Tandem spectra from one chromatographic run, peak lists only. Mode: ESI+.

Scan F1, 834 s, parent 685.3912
97.099	1
283.263	2
293.994	1
625.385	3
626.375	2
682.490	1
682.577	1
683.349	1
683.407	8
685.391	100

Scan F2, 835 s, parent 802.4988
199.094	7
287.142	3
375.202	2
435.224	3
551.300	3
669.416	4
729.372	2
798.545	9
799.551	5
802.500	100

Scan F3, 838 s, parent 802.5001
89.059	3
234.198	3
243.118	4
271.149	3
551.303	4
669.415	8
670.416	3
798.554	12
799.555	6
802.499	100

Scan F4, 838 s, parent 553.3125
162.995	3
220.953	3
281.846	3
319.134	3
478.781	2
493.302	3
515.042	2
550.627	11
551.315	36
553.312	100

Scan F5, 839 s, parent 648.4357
106.963	12
147.083	18
191.030	14
205.105	11
209.117	13
228.154	12
233.186	22
277.218	27
581.362	78
648.431	100

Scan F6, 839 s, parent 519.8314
89.060	71
133.083	72
144.078	53
188.099	51
221.136	54
452.775	60
503.303	100
509.347	53
511.306	76
511.825	91

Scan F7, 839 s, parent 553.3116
193.124	2
493.290	3
522.319	3
522.806	3
523.805	4
550.631	16
551.317	30
551.625	8
551.696	3
553.314	100

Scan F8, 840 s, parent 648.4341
89.064	18
147.082	25
233.195	29
277.214	19
279.219	18
581.247	20
581.357	24
581.391	31
645.362	18
648.433	100

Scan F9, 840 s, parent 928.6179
225.044	19
233.189	28
299.063	27
300.058	24
355.069	30
371.095	35
372.095	22
757.473	67
758.479	39
928.624	100

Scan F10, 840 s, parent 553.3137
137.018	3
327.202	5
329.031	3
494.274	3
522.310	3
550.638	14
551.318	26
551.372	4
551.626	8
553.312	100

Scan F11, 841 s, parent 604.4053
177.112	14
221.138	10
233.187	14
277.207	14
403.225	9
537.326	17
537.354	15
538.349	15
601.338	10
604.405	100

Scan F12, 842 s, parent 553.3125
107.025	2
148.938	2
441.728	3
456.271	5
493.339	6
522.331	4
550.623	6
551.313	29
551.630	6
553.315	100

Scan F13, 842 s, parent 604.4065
133.086	17
147.083	10
158.967	8
233.186	15
265.957	10
277.215	17
500.296	13
537.341	21
601.480	8
604.402	100

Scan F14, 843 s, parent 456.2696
89.058	14
113.129	6
133.084	20
263.077	5
304.185	5
389.211	16
418.132	5
445.276	12
446.774	6
456.268	100

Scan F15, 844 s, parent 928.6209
149.093	13
233.185	22
299.058	17
311.292	14
355.065	15
445.118	12
446.119	12
757.470	70
758.478	22
928.623	100

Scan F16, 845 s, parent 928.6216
89.058	19
133.089	14
233.188	29
277.211	17
299.061	17
311.291	49
757.458	81
758.472	37
845.531	12
928.616	100

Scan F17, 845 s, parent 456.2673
103.045	5
177.111	6
204.057	6
210.114	6
238.899	5
364.186	8
389.716	6
407.209	12
454.362	7
456.271	100

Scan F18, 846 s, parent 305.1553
80.947	1
87.972	2
138.906	3
144.924	1
161.132	2
181.084	2
245.059	2
303.094	2
303.141	14
305.156	100

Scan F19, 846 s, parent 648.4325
89.062	14
129.985	8
134.096	8
147.080	7
233.182	12
277.216	10
581.363	34
582.372	21
645.377	6
648.431	100

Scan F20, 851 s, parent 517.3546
89.060	87
133.087	88
165.094	59
177.110	75
233.189	44
277.228	42
455.252	55
503.307	70
515.358	59
517.358	100

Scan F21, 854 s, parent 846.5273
199.091	6
277.212	5
311.293	21
312.297	5
595.325	8
713.445	18
842.576	15
843.570	7
843.666	8
846.525	100

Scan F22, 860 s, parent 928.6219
133.087	18
147.079	15
177.110	14
233.189	41
277.213	13
311.292	16
757.472	71
758.470	28
801.501	15
928.626	100

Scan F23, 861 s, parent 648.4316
89.059	20
149.095	14
233.186	19
265.200	10
321.253	11
581.359	36
582.373	14
645.363	14
645.407	11
648.434	100

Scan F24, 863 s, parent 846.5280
185.079	4
199.087	5
271.152	4
311.292	11
713.441	20
714.444	8
842.571	14
842.677	7
843.575	7
846.526	100

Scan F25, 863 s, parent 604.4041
133.087	13
147.076	14
165.088	20
200.951	14
233.191	19
276.155	13
277.215	19
321.245	14
537.333	48
604.405	100

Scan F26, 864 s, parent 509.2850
166.092	6
184.902	6
305.874	7
326.909	5
390.293	5
393.340	6
449.282	6
502.816	7
507.293	42
509.285	100

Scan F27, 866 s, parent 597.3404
90.976	3
226.954	4
537.333	1
560.822	1
566.839	2
594.929	1
595.277	1
595.349	14
595.840	1
597.339	100

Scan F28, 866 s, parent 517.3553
89.060	100
133.085	58
165.083	29
177.112	31
277.213	48
405.242	29
455.256	34
508.840	66
509.343	54
517.350	42

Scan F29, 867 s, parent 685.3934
117.091	1
215.152	2
233.174	2
313.774	1
325.234	1
625.399	3
626.397	1
658.996	1
683.396	5
685.393	100

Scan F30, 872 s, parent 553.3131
89.060	3
133.087	4
293.922	2
294.936	3
417.837	2
522.305	4
550.623	17
551.320	21
551.628	5
553.314	100

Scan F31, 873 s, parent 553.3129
89.056	5
117.090	5
133.096	3
226.968	3
312.144	3
522.300	3
550.638	13
551.315	25
551.633	12
553.312	100

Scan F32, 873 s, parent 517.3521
89.059	89
121.063	63
133.086	100
177.111	39
210.114	75
233.188	59
277.217	53
503.297	54
509.341	50
515.353	50

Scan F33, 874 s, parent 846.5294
89.056	3
147.087	3
226.953	7
243.120	3
331.168	4
551.313	3
713.444	3
773.426	3
842.569	14
846.526	100

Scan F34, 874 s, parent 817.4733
184.889	5
195.993	3
226.946	13
327.810	3
362.937	6
546.831	3
685.433	4
814.855	4
815.478	10
817.469	100

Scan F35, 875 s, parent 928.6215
121.064	5
133.091	11
149.094	7
150.079	6
226.951	20
233.190	12
277.208	10
911.584	9
912.601	8
928.625	100

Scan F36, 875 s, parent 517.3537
89.059	29
121.063	43
133.087	76
177.115	62
254.142	30
265.161	35
277.217	30
452.788	41
503.300	65
508.834	100

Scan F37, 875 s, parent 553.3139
89.063	5
133.083	5
216.922	4
298.346	5
352.897	5
516.302	5
550.629	27
551.319	32
551.630	5
553.313	100

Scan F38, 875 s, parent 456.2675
133.084	8
166.088	6
188.107	9
210.118	7
304.700	6
389.215	16
389.713	5
407.209	6
453.795	10
456.269	100

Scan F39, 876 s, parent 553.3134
133.085	11
155.094	7
216.919	6
226.948	19
352.890	19
546.845	8
550.632	26
551.311	24
551.631	16
553.314	100

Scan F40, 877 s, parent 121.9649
81.043	6
103.092	4
121.965	100

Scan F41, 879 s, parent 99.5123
74.928	6
79.008	7
79.992	7
88.004	35
89.000	8
92.946	5
97.009	100
98.008	29

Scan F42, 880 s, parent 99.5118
79.998	4
88.003	29
89.004	8
97.009	100
98.007	24

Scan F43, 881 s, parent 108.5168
87.004	10
88.006	14
92.946	8
96.009	13
97.008	13
97.025	12
98.013	100
98.936	10
102.025	17

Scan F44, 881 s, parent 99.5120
74.938	5
76.932	4
87.005	6
88.004	29
88.034	5
89.002	6
96.007	10
97.009	100
97.042	3
98.006	41

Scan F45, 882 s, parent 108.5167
84.014	9
86.005	12
87.005	100
93.022	8
94.011	15
96.010	35
96.986	11
97.008	12
98.013	42

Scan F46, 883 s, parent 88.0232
85.025	100
86.007	71
86.504	60

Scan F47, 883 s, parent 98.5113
78.001	5
78.998	4
87.004	100
88.004	11
88.868	4
90.946	4
96.009	81
97.008	37

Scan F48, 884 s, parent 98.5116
77.999	7
86.007	4
87.004	91
88.004	8
95.010	3
96.009	100
97.009	22

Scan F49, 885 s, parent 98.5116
87.004	100
88.003	4
96.009	84
97.009	29

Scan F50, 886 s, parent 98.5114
86.006	5
87.004	100
88.004	5
96.009	71
96.881	3
97.011	29

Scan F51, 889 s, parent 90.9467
76.016	13
77.912	6
87.003	14
88.003	18
88.022	100
90.948	15

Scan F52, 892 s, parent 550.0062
115.958	18
133.968	12
151.978	5
247.945	6
470.980	5
526.989	100
527.491	15
527.990	13
528.990	9
529.500	5

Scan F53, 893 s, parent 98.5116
77.999	6
86.005	3
87.004	79
90.948	4
96.009	100
97.009	5

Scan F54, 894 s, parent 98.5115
78.001	4
87.004	100
90.946	5
95.010	4
96.009	96

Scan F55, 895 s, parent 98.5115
78.000	4
86.007	10
87.004	100
90.947	6
95.011	8
96.009	81
97.010	10

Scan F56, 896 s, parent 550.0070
92.941	6
133.968	30
151.981	8
321.927	6
470.984	9
525.993	7
526.989	100
527.493	35
527.993	10
536.995	14

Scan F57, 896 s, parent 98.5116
87.004	100
90.948	5
96.009	96
97.009	10

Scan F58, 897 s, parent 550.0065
115.955	4
133.969	10
151.981	9
247.929	12
470.990	5
525.988	6
526.992	100
527.494	20
536.986	4
538.498	5

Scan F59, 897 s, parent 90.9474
78.004	23
87.003	100
88.005	72
88.024	25
90.950	28

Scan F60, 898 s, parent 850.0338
125.989	9
268.921	9
319.925	13
431.949	9
543.961	10
675.972	10
777.949	9
807.999	100
808.998	14
850.033	50

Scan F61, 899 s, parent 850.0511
176.003	14
245.938	12
411.951	10
543.957	17
647.901	13
675.987	18
726.651	12
807.999	100
808.992	21
850.046	60

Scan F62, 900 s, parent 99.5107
76.926	9
86.935	17
87.005	75
90.923	10
90.948	8
96.009	100

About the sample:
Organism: Citrus sinensis
MS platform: maXis 4G
Study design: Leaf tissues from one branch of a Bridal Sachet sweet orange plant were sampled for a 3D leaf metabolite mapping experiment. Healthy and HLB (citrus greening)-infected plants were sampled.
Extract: ethanol (100%)
Material: leaf
Study: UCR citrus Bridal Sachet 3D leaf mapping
